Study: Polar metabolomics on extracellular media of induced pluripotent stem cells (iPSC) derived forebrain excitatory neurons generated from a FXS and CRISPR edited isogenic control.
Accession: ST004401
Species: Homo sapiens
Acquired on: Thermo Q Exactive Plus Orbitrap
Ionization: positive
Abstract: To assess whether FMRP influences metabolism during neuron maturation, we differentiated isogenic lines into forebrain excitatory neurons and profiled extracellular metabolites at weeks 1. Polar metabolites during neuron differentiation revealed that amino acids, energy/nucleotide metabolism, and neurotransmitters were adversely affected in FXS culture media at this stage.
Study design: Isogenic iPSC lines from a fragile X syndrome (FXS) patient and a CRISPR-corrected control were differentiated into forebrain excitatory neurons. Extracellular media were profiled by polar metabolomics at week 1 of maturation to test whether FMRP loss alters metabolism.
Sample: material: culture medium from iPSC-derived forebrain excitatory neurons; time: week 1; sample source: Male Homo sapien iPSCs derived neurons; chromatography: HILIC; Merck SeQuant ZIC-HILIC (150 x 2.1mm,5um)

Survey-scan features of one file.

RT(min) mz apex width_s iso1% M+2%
11.11 183.965 7.5e4 23 - -
11.11 475.836 4.4e4 12 - -
11.11 350.932 3.1e4 10 - -
11.11 228.123 3.0e4 13 - -
11.11 309.964 2.7e4 10 - -
11.11 481.903 2.2e4 10 - -
11.11 160.116 2.0e4 12 - -
11.13 215.094 3.3e4 41 - -
11.13 480.792 3.2e4 12 - -
11.13 373.322 2.0e4 23 - -
11.16 218.975 1.4e5 23 - -
11.16 118.083 9.8e4 19 - -
11.16 212.087 5.9e4 23 - -
11.16 221.008 5.8e4 23 - -
11.16 405.913 3.2e4 16 - -
11.16 173.165 2.6e4 29 - -
11.16 315.908 2.6e4 16 - -
11.18 236.985 4.6e4 22 - -
11.18 319.879 3.9e4 6 - -
11.18 153.066 2.4e4 55 - -
11.18 252.159 2.1e4 13 - -
11.18 145.170 2.1e4 10 - -
11.21 224.979 1.3e5 13 - -
11.21 303.902 5.5e4 9 - -
11.21 185.128 2.7e4 50 - -
11.21 211.200 2.7e4 10 - -
11.21 103.055 2.6e4 44 - -
11.21 204.995 2.5e4 20 - -
11.21 199.930 2.3e4 10 - -
11.21 186.149 2.0e4 10 - -
11.21 81.070 1.7e4 12 - -
11.23 164.921 2.0e5 15 - -
11.23 240.957 9.9e4 10 - -
11.23 164.128 8.5e4 25 - -
11.23 223.945 7.6e4 12 - -
11.23 204.913 6.5e4 9 - -
11.23 239.923 5.9e4 9 - -
11.23 156.070 2.1e4 28 - -
11.23 232.169 2.1e4 22 - -
11.23 290.269 1.9e4 15 - -
11.23 119.093 1.6e4 15 - -
11.26 222.911 4.1e4 9 - -
11.26 238.888 3.5e4 9 - -
11.26 297.907 2.9e4 7 - -
11.26 198.896 2.9e4 10 - -
11.26 286.238 2.0e4 38 - -
11.26 150.066 1.9e4 12 - -
11.28 95.061 4.1e5 6 - -
11.28 209.128 3.7e4 93 - -
11.28 251.989 2.9e4 18 - -
11.30 74.095 6.3e4 31 - -
11.30 118.092 3.8e4 63 - -
11.30 167.090 3.0e4 147 - -
11.30 147.065 2.7e4 97 - -
11.30 154.053 2.2e4 7 - -
11.30 159.076 2.2e4 13 - -
11.30 251.096 2.1e4 18 - -
11.30 175.119 1.6e4 7 - -
11.33 326.280 2.5e4 18 - -
11.35 141.051 2.2e5 108 - -
11.35 143.048 4.9e4 97 - -
11.35 167.093 2.3e4 13 - -
11.35 172.146 2.2e4 25 - -
11.35 213.123 2.1e4 9 - -
11.35 163.033 2.1e4 6 - -
11.35 168.113 2.0e4 16 - -
11.38 74.102 2.0e4 16 - -
11.40 170.129 2.3e4 7 - -
11.40 187.181 2.3e4 12 - -
11.40 160.116 2.2e4 12 - -
11.40 261.121 2.1e4 26 - -
11.40 190.134 1.8e4 9 - -
11.43 198.007 2.5e4 7 - -
11.43 324.217 2.3e4 15 - -
11.43 179.093 2.1e4 42 - -
11.43 316.188 1.5e4 13 - -
11.45 100.112 3.6e5 109 - -
11.45 223.954 5.3e4 77 - -
11.45 241.180 2.3e4 53 - -
11.45 242.175 2.3e4 17 - -
11.45 164.082 2.2e4 20 - -
11.45 234.149 2.2e4 16 - -
11.45 178.086 1.6e4 15 - -
11.47 152.107 3.2e4 131 - -
11.47 292.908 2.1e4 31 - -
11.47 188.941 1.5e4 10 - -
11.50 365.105 2.4e4 22 - -
11.50 168.077 2.1e4 28 - -
11.50 194.129 1.7e4 12 - -
11.52 118.082 7.5e4 23 - -
11.52 405.199 2.8e4 74 - -
11.55 218.984 6.8e4 80 - -
11.55 261.946 2.9e4 62 - -
11.55 169.072 2.7e4 38 - -
11.55 300.969 2.6e4 23 - -
11.55 189.160 2.4e4 23 - -
11.55 108.056 2.4e4 57 - -
11.57 95.061 4.2e5 28 - -
11.57 232.040 3.1e4 64 - -
11.57 156.150 2.8e4 109 - -
